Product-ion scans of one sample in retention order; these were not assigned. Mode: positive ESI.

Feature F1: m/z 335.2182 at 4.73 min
83.0684 5
115.0468 3
129.0713 3
147.1207 3
149.0609 29
150.0612 20
151.0833 4
163.0714 3
166.0776 4
183.1194 3
198.2430 4
223.0922 7
231.1125 5
241.9539 4
249.1118 3
257.9659 4
278.0809 4
292.0975 7
301.2246 4
306.0862 4
312.0868 3
318.0779 4
320.0930 8
321.0983 10
324.1483 5
333.1244 3
333.2031 23
335.2159 100

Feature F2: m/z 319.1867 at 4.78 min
86.9642 6
95.0973 8
99.0828 7
105.0352 10
109.0340 7
123.1169 8
129.0672 6
135.1196 12
137.0640 7
144.0513 7
149.0627 9
164.0780 7
172.8082 8
188.1196 6
207.0145 6
215.0242 11
255.0408 11
259.9942 9
263.2273 6
276.2137 7
285.8972 8
291.1065 10
294.1267 6
299.2177 7
303.1947 7
303.2360 10
317.1802 13
319.1851 100

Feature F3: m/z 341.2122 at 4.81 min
83.0533 7
105.0334 29
106.0377 9
116.0719 5
119.0479 6
131.0895 9
135.0779 5
136.9294 6
149.0577 9
149.1000 8
159.0805 8
163.0750 100
179.1093 9
205.1215 6
209.0586 6
213.0836 7
245.0863 5
261.1664 6
267.0968 6
283.1711 7
285.0202 9
319.1656 8
326.2048 6
336.1165 7
339.0797 9
339.1129 33
339.2287 8
341.2132 64

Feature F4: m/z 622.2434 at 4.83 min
227.1245 5
233.0780 5
277.1831 7
279.1571 5
335.2331 10
336.0927 4
337.0336 6
337.1036 100
338.1091 20
339.1209 6
398.9996 4
584.9642 5
604.3647 4
619.3334 5
620.3967 4

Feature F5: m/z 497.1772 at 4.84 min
109.0689 24
109.0996 18
146.0601 20
185.0735 22
197.0140 29
200.0714 18
207.0004 19
217.0294 20
223.1419 22
230.9841 21
261.1124 100
274.2527 24
278.1350 21
287.1792 20
305.2250 18
326.1200 22
355.0427 19
380.1529 24
385.0905 18
421.2553 18
425.2755 19
429.3022 24
446.2319 19
452.2205 20
477.1161 22
479.2719 23
479.3111 22
495.1957 22

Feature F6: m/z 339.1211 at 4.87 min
147.0431 13
177.0536 6
255.1039 8
337.1049 100
339.1194 15

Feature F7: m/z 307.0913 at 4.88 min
83.0865 74
89.0241 31
99.0791 33
131.0842 43
139.0598 39
143.1246 28
147.0417 34
147.0831 32
153.0949 31
175.0804 47
189.0518 31
193.0169 31
193.1272 26
201.1146 35
204.8805 25
205.0750 25
208.1811 30
225.1589 35
237.0735 24
237.1674 24
261.3083 34
263.1847 28
265.0152 38
279.0417 26
289.2136 45
295.1416 27
305.1765 100
305.2453 24

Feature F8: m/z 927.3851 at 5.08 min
130.0837 4
131.0865 4
145.0997 4
155.0869 4
196.1262 4
208.1237 4
305.1949 6
353.2303 4
359.2400 4
365.2079 8
387.1940 5
437.1886 8
447.2093 7
507.2328 5
517.1172 4
567.2582 7
627.2726 5
687.2925 7
747.3168 11
748.3146 5
807.3416 15
808.3462 5
867.3632 19
868.3577 6
922.9175 4
923.0059 24
924.0132 9
927.3819 100

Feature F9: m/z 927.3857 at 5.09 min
117.0666 4
169.1047 6
170.1046 2
180.0896 4
199.1137 2
221.1278 3
247.1510 3
251.1444 2
305.1914 6
306.1940 4
507.2452 2
542.5577 2
608.2820 2
627.2799 3
628.2831 3
687.3080 5
688.3054 3
747.3279 5
807.3548 6
808.3617 2
867.3541 14
868.3712 8
869.3578 3
922.9261 2
923.0162 14
923.4390 3
924.0211 8
927.3835 100

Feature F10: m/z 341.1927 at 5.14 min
95.9039 7
105.0346 28
109.0619 5
109.0986 12
117.0665 6
121.0338 7
135.0853 7
136.0484 5
145.1027 7
157.0693 5
163.0515 5
163.0761 100
165.0813 5
167.0932 8
170.0730 5
193.1673 7
198.1352 6
223.1158 6
233.8871 6
241.1234 6
243.1911 5
245.1530 6
250.1734 6
291.2179 6
321.6859 6
326.2174 5
339.1097 46
341.1968 72

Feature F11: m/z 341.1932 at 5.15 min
91.0570 5
105.0326 20
106.0384 4
110.9786 4
135.1180 4
149.0946 8
161.0880 4
163.0761 85
167.1413 4
169.1007 4
171.1108 6
173.0299 5
177.0517 4
181.1210 4
192.1033 6
201.0697 4
220.0055 5
238.1731 5
255.1429 5
269.2056 4
279.2298 4
283.0852 4
285.1270 8
325.2145 8
335.8509 4
339.1116 15
339.2391 5
341.1937 100

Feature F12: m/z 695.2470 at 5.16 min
335.2161 7
337.1064 15
338.1038 4
381.1302 100
382.1324 15
383.2179 5
693.3382 5
693.4423 6

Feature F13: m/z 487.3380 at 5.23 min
95.0854 68
135.1152 79
157.0967 39
163.0761 59
173.0983 43
177.1388 39
187.1443 60
202.0758 37
217.1035 43
225.1324 37
233.0792 36
233.1537 100
244.0869 47
261.1555 37
291.1898 44
314.2257 40
352.1041 41
392.3161 43
404.8769 36
436.0001 36
441.3445 56
450.2800 51
453.3141 37
455.6776 36
469.2298 53
470.3774 44
484.2986 52
485.2905 59

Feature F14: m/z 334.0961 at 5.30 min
105.0331 11
149.0592 100
150.0631 13
334.0958 24

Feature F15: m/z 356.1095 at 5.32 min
105.0335 17
149.0594 100
215.0236 4
311.0773 4
356.1096 27

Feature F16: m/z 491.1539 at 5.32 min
105.0334 8
149.0594 17
197.0122 6
215.0225 5
334.0967 100
335.0998 11
475.1056 8

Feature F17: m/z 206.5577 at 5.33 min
104.9955 5
105.0331 100
106.0361 5
148.0827 8
150.9820 5
165.1158 12
195.0173 5
195.0504 26
197.0098 8
204.0522 13

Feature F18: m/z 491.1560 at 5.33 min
105.0333 7
149.0601 15
197.0124 6
215.0230 5
334.0966 100
335.1002 9
475.1070 7

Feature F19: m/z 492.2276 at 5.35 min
105.0340 9
149.0599 20
179.0020 5
197.0138 7
215.0227 6
334.0972 100
335.1005 11
475.1072 10

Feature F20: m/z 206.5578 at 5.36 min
79.9210 4
105.0329 100
106.0368 17
138.1013 5
150.9838 5
160.9913 11
165.1113 15
168.9956 7
179.0011 13
180.0060 4
195.0473 30
197.0119 15
204.0556 19

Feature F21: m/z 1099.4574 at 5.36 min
143.0719 2
147.0833 2
165.0694 2
181.0999 2
183.1166 3
195.1186 3
213.0880 3
219.1180 2
221.1369 2
277.1649 2
477.2542 3
537.2834 3
679.3285 3
739.3338 3
782.0828 2
799.3500 4
800.3422 3
859.3712 4
860.3655 2
860.3951 3
919.3813 5
920.4141 3
979.4056 9
980.4244 4
1039.4377 10
1040.4323 5
1041.4329 3
1099.4583 100

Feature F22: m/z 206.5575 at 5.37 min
105.0329 100
106.0371 7
148.0866 7
148.8977 4
160.9912 7
165.1150 14
178.9975 9
195.0197 5
195.0507 5
196.0560 7
197.0104 13
204.0577 13

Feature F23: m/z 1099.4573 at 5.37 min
143.0856 2
167.0856 6
168.0954 2
169.1031 3
191.0865 3
204.1059 2
231.1359 2
237.1280 4
265.1633 2
417.2470 3
619.2923 3
739.3316 4
740.3232 3
741.3431 3
799.3587 4
800.3578 3
859.3790 6
860.3656 4
919.4070 6
920.3996 4
979.4275 7
980.4144 8
1039.4316 14
1040.4407 9
1041.4517 2
1095.4862 2
1095.5377 2
1099.4545 100

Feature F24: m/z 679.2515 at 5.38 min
337.1037 56
338.1078 12
365.1363 100
366.1379 21

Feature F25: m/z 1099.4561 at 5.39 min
131.0875 3
143.0855 2
145.0993 2
155.0625 1
167.0828 3
194.1029 1
204.0943 1
337.1035 2
417.2359 3
477.2687 2
537.2800 2
565.1371 1
575.2991 2
679.3169 4
739.3315 2
799.3513 5
859.3691 4
860.3695 2
919.4115 3
920.4227 2
979.4167 5
980.4221 4
1039.4303 8
1040.4379 6
1041.4368 1
1096.4934 2
1096.5480 1
1099.4591 100

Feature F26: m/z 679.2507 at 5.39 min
337.1050 60
338.1072 15
363.1203 5
365.1355 100
366.1377 24
367.1418 6
677.4490 6

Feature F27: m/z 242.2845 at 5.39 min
105.0302 4
133.1059 5
161.1313 2
174.0917 2
175.0234 3
190.1136 3
197.0143 3
219.0111 4
223.2085 4
242.2822 100

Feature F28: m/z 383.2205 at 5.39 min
381.1306 100

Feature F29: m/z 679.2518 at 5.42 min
337.1051 59
338.1058 10
365.1354 100
366.1389 17
367.1428 4

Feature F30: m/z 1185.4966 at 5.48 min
143.0791 2
179.0865 3
183.1141 3
185.1382 3
205.1018 3
206.1098 3
207.1153 4
443.2399 3
623.3242 3
765.3467 3
792.0151 2
825.3669 4
826.3702 3
885.3930 5
945.3780 3
946.4135 4
1005.4247 8
1006.4316 3
1007.4590 3
1065.4528 10
1066.4493 11
1125.4677 15
1126.4940 7
1127.4736 4
1128.4618 3
1181.5956 3
1182.5361 3
1185.4928 100

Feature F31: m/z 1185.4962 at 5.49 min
167.0887 3
169.1022 2
181.0997 2
187.1143 3
213.1254 2
271.1451 2
343.2172 3
443.2627 2
563.2830 3
585.2892 2
624.3327 2
674.5320 2
705.3234 5
765.3472 5
825.3945 3
826.3828 3
885.3820 3
886.4194 3
945.4171 5
946.4127 4
1005.4337 4
1006.4349 2
1065.4581 14
1066.4784 4
1125.4659 12
1126.4727 6
1127.4858 3
1185.4983 100

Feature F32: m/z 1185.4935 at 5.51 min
155.0695 2
167.0864 3
205.1086 3
207.1122 3
209.1301 3
263.1230 2
305.1794 2
443.2515 5
503.2766 3
504.2888 2
563.3120 3
585.2880 2
623.3192 3
683.3417 2
765.3443 4
826.3725 2
885.3851 5
886.4025 3
945.4100 5
1005.4289 8
1006.4315 4
1065.4467 11
1066.4474 7
1125.4622 12
1126.4686 5
1127.4871 2
1182.5675 3
1185.4969 100

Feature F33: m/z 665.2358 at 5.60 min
337.1053 67
338.1081 11
351.1205 100
352.1247 25

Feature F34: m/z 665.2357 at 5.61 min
337.1047 77
338.1066 16
351.1203 100
352.1217 18
353.1259 5

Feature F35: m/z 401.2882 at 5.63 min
81.0684 1
87.9039 1
96.0881 1
97.1006 1
113.1323 1
122.1007 1
149.0602 2
164.0703 1
175.1125 1
181.0856 1
184.0970 1
233.0753 1
249.1534 1
256.1492 2
306.1303 1
325.2050 1
337.1033 1
345.1451 3
354.1248 1
375.9906 1
385.2769 1
395.2483 1
399.0671 1
399.1456 1
399.1825 1
399.2625 3
399.3034 3
401.2861 100

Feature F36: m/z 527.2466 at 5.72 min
89.0590 7
105.0351 7
133.0848 10
139.8269 8
141.1651 7
149.0597 20
157.0833 10
177.1130 10
181.1405 7
189.1654 7
233.0894 9
251.0720 7
265.2040 7
274.1364 9
291.1368 7
319.2119 7
334.0932 11
351.1501 8
357.1561 7
425.2743 7
489.3550 7
491.3169 9
511.3831 14
524.3933 6
524.8114 6
525.1656 7
525.3096 10
527.2473 100

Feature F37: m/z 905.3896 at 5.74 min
122.0627 8
164.1052 6
180.0668 6
198.1154 8
235.1220 6
240.9960 6
346.1764 6
393.1965 6
410.2529 6
414.2447 6
414.7119 8
425.2217 10
483.2082 6
485.2404 8
486.4605 6
545.2614 8
546.2512 7
554.3240 6
589.2397 6
594.3244 8
665.3126 10
725.3415 8
726.3058 6
785.3374 12
795.3615 7
845.3666 21
902.0015 9
905.3889 100

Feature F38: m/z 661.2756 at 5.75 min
133.0861 5
155.0714 6
171.0971 4
175.1170 5
203.0811 5
229.2182 4
235.0332 16
291.0941 10
337.1039 55
338.1083 7
339.2790 6
345.1809 57
347.1603 100
348.1611 12
349.1685 4
365.1381 10
379.1246 5
392.2388 6
451.2524 5
455.2498 4
545.3348 5
597.2535 4
630.7350 4
659.4120 6

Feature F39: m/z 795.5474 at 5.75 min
117.0922 2
119.0854 2
184.0764 2
220.1265 2
259.0857 2
265.1072 2
271.1656 2
276.2363 2
353.2599 2
358.2122 2
364.2285 2
365.1689 2
404.9420 2
415.1797 2
431.0393 2
444.7937 3
451.1929 3
451.7361 3
453.2951 2
482.2053 2
493.8067 2
570.1614 3
652.4597 2
654.7933 2
713.2798 2
792.5270 3
793.4736 2
795.5486 100

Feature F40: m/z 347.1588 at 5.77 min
81.0709 7
87.0430 8
95.0844 8
99.0787 7
105.0335 6
109.0281 7
120.0865 8
133.1005 9
135.1274 8
152.9022 6
164.0799 7
178.9702 7
191.1900 8
197.1035 8
207.1337 7
217.0359 8
219.1041 6
288.1557 14
291.0218 8
291.0999 10
292.1010 8
293.2171 6
324.0222 11
327.1888 6
345.0328 6
345.1808 62
345.3004 6
347.1566 100

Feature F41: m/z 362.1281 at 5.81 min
105.0332 29
163.0752 100
164.0787 12
362.1276 23

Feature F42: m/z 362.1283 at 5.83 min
105.0331 37
163.0753 100
164.0795 18
362.1299 26

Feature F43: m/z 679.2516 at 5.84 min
337.1050 100
338.1080 19
365.1369 62
366.1393 13

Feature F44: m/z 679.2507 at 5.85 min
337.1049 100
338.1079 19
365.1358 62
366.1394 12

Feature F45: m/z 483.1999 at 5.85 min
95.0822 5
98.0667 5
149.0611 5
153.0861 4
160.1212 4
163.0795 8
203.0722 4
229.0927 4
229.1376 3
233.0782 16
237.1005 3
253.0218 4
284.0546 4
306.1508 5
309.2951 4
313.2723 5
313.9755 4
339.2897 15
348.1063 4
404.2345 5
448.2892 4
467.3678 4
480.2032 7
480.3307 6
481.1952 6
481.2434 5
481.2899 7
483.1985 100

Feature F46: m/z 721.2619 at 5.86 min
163.0749 22
365.1359 100
366.1395 24
379.1157 56
380.1245 11
381.1131 5
717.9622 4

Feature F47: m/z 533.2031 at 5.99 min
105.0336 14
163.0760 23
301.1082 5
362.1283 100
363.1330 11
399.1114 10
503.1384 15
504.1427 6

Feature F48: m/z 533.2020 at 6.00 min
105.0332 13
163.0748 20
197.0118 5
215.0231 4
301.1107 5
362.1282 100
363.1327 10
399.1122 11
503.1385 18
504.1429 5

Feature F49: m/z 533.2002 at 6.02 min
105.0333 9
163.0752 15
301.1084 5
362.1279 100
363.1310 12
399.1111 9
503.1393 13
504.1432 5
521.1489 5

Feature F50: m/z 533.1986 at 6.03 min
105.0334 10
163.0754 18
197.0134 5
301.1093 5
362.1282 100
363.1312 11
399.1113 10
503.1363 11
504.1415 4
521.1504 7

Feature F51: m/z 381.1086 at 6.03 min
81.0692 10
97.1005 8
105.0678 6
122.1090 7
131.0474 6
136.1185 8
141.1581 9
149.1302 7
163.0494 7
163.0797 7
167.9948 10
168.0966 7
177.0397 7
180.1037 6
201.1449 6
217.2005 6
234.1587 6
255.1518 9
270.1032 8
279.2803 8
282.2746 7
311.0479 7
334.2705 8
344.2101 7
365.2244 8
379.1970 7
379.3238 14
381.1084 100

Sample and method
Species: Homo sapiens
MS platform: maXis
Preparation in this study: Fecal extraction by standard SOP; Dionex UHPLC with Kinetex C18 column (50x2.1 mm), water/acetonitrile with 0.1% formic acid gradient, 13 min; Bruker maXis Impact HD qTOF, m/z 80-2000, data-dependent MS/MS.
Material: feces
Data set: Danone fermentation study
Repository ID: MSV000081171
